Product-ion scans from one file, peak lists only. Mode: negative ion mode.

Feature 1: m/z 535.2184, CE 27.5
177.0185 ... 100
133.0285 ... 9
178.0219 ... 5
105.0335 ... 4
61.9870 ... 2
89.0384 ... 2
59.0125 ... 2
149.0234 ... 1

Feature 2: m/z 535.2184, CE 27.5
177.0185 ... 100
535.2185 ... 12
133.0285 ... 9
119.0492 ... 6
178.0218 ... 5
105.0334 ... 3
163.0391 ... 3
59.0125 ... 2
61.9871 ... 2
89.0385 ... 2

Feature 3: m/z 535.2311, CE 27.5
535.2315 ... 100
152.9949 ... 58
78.9577 ... 41
289.1809 ... 24
209.1176 ... 20
307.1912 ... 19
245.1906 ... 11
59.0126 ... 9
163.1120 ... 7
125.0963 ... 6

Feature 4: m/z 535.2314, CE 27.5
535.2313 ... 100
59.0125 ... 86
152.9949 ... 77
61.9870 ... 64
78.9577 ... 55
289.1809 ... 26
209.1178 ... 21
307.1913 ... 19
125.0962 ... 10
245.1904 ... 9

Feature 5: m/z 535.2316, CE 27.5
535.2305 ... 100
289.1809 ... 71
152.9949 ... 59
78.9578 ... 45
109.0648 ... 15
59.0125 ... 14
290.1842 ... 9
307.1911 ... 7
111.0442 ... 7
145.0285 ... 7

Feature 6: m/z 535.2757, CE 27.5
89.0232 ... 100
59.0125 ... 99
71.0125 ... 71
101.0232 ... 45
119.0339 ... 45
113.0233 ... 33
535.2798 ... 32
179.0553 ... 17
85.0282 ... 14
161.0446 ... 9

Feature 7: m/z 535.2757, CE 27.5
59.0125 ... 100
89.0232 ... 99
71.0125 ... 76
119.0339 ... 45
101.0233 ... 45
535.2783 ... 36
113.0233 ... 31
179.0555 ... 17
85.0282 ... 14
72.9918 ... 8

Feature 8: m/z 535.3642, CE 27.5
59.0125 ... 100
439.3223 ... 4
152.9950 ... 3
501.3214 ... 3
78.9577 ... 3
161.0238 ... 1
60.0159 ... 1
61.9871 ... 1

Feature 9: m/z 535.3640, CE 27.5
59.0125 ... 100
152.9949 ... 21
78.9577 ... 15
289.1809 ... 7
209.1177 ... 6
307.1913 ... 5
245.1906 ... 3
125.0961 ... 3
61.9870 ... 3
163.1121 ... 2

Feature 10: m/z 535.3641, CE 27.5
59.0125 ... 100
475.3390 ... 8
519.3306 ... 3
78.9578 ... 2
152.9951 ... 2
60.0159 ... 1
61.9871 ... 1
476.3505 ... 1
439.3215 ... 1
307.2286 ... 1

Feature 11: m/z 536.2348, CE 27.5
536.2350 ... 100
112.0394 ... 49
85.0283 ... 15
59.0126 ... 15
71.0126 ... 14
101.0233 ... 13
89.0232 ... 10
113.0233 ... 8
423.1873 ... 8
99.0076 ... 6

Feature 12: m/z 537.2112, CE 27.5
149.0446 ... 100
89.0232 ... 80
99.0076 ... 60
59.0125 ... 48
233.0662 ... 44
71.0125 ... 42
191.0553 ... 34
113.0233 ... 26
293.0885 ... 23
73.0282 ... 19

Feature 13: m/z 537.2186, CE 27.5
88.9868 ... 100
60.9918 ... 17
89.0232 ... 16
59.0125 ... 10
71.0126 ... 5
99.0076 ... 4
61.9870 ... 3
78.9577 ... 3
152.9952 ... 3
113.0233 ... 3

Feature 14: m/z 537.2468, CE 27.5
537.2469 ... 100
152.9949 ... 70
78.9577 ... 53
291.1964 ... 35
59.0125 ... 27
309.2070 ... 24
209.1177 ... 22
165.1276 ... 8
247.2057 ... 7
357.2036 ... 7

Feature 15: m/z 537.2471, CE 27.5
537.2468 ... 100
152.9949 ... 50
197.1176 ... 40
78.9578 ... 35
309.2071 ... 30
111.0805 ... 10
59.0125 ... 9
211.1336 ... 8
291.1970 ... 7
169.1227 ... 5

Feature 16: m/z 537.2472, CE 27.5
537.2468 ... 100
197.1177 ... 53
152.9949 ... 52
78.9578 ... 38
309.2071 ... 25
59.0125 ... 24
111.0804 ... 13
291.1963 ... 7
169.1226 ... 6
211.1337 ... 5

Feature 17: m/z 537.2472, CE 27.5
537.2468 ... 100
197.1176 ... 56
152.9949 ... 56
78.9578 ... 38
309.2070 ... 24
111.0805 ... 12
291.1967 ... 9
169.1226 ... 7
227.0317 ... 6
211.1331 ... 5

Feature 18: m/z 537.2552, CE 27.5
213.1490 ... 100
341.1086 ... 46
71.0125 ... 36
59.0125 ... 32
87.0075 ... 32
89.0232 ... 28
113.0233 ... 20
101.0232 ... 19
195.1386 ... 14
183.1381 ... 12

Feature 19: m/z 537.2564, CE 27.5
537.2518 ... 100
59.0125 ... 49
71.0125 ... 42
101.0232 ... 30
89.0232 ... 19
113.0233 ... 19
85.0282 ... 15
405.2498 ... 15
375.2019 ... 12
73.0282 ... 11

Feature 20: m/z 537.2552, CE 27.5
375.2020 ... 100
59.0125 ... 88
71.0125 ... 57
101.0232 ... 54
213.1488 ... 52
89.0232 ... 42
61.9870 ... 28
113.0233 ... 23
87.0074 ... 21
85.0281 ... 19

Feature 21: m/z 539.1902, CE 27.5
145.0286 ... 100
539.1952 ... 39
152.9949 ... 26
117.0335 ... 22
78.9578 ... 17
223.1335 ... 17
59.0126 ... 9
71.0126 ... 9
503.2502 ... 8
113.0234 ... 7

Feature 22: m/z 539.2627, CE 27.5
539.2624 ... 100
152.9949 ... 48
311.2227 ... 48
78.9578 ... 31
211.1335 ... 14
293.2124 ... 12
197.1176 ... 7
227.0320 ... 5
129.0912 ... 4
171.1018 ... 4

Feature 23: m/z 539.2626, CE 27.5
539.2623 ... 100
152.9949 ... 49
311.2228 ... 47
78.9578 ... 37
293.2120 ... 17
211.1335 ... 13
171.1017 ... 10
503.3383 ... 10
329.0667 ... 9
312.2261 ... 6

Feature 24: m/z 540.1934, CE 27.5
61.9870 ... 100
477.1977 ... 34
99.0076 ... 16
71.0126 ... 8
59.0125 ... 7
113.0232 ... 6
89.0231 ... 6
478.2017 ... 4
85.0284 ... 4
73.0281 ... 3

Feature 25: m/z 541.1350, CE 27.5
202.0265 ... 100
541.1351 ... 61
145.0286 ... 31
158.0366 ... 16
203.0311 ... 10
117.0336 ... 7
59.0125 ... 6
61.9870 ... 6
159.0441 ... 5
365.0871 ... 4

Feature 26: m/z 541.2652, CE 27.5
165.0548 ... 100
121.0648 ... 62
213.1489 ... 24
227.1646 ... 12
59.0125 ... 11
255.1599 ... 10
71.0125 ... 9
237.1492 ... 7
61.9870 ... 7
195.1382 ... 6

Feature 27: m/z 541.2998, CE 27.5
541.3018 ... 100
213.1492 ... 29
59.0125 ... 28
71.0125 ... 20
345.1555 ... 13
165.0912 ... 13
101.0233 ... 11
89.0232 ... 10
503.3365 ... 8
327.1445 ... 7

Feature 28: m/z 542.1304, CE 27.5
160.0395 ... 100
159.0317 ... 18
175.0393 ... 17
160.0178 ... 15
337.0930 ... 12
498.1410 ... 12
542.1299 ... 11
209.1177 ... 7
161.0234 ... 6
161.0429 ... 5

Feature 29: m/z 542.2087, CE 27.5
61.9870 ... 100
479.2132 ... 32
71.0125 ... 9
101.0233 ... 7
59.0125 ... 6
506.2688 ... 6
505.2654 ... 5
113.0232 ... 4
480.2145 ... 4
85.0282 ... 4

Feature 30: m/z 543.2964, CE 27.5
59.0125 ... 100
60.0159 ... 1

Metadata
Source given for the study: Catalpa ovata
Mass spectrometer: Q Exactive
Title: Reference metabolome of Catalpa ovata, several tissues, redundant spectra removed
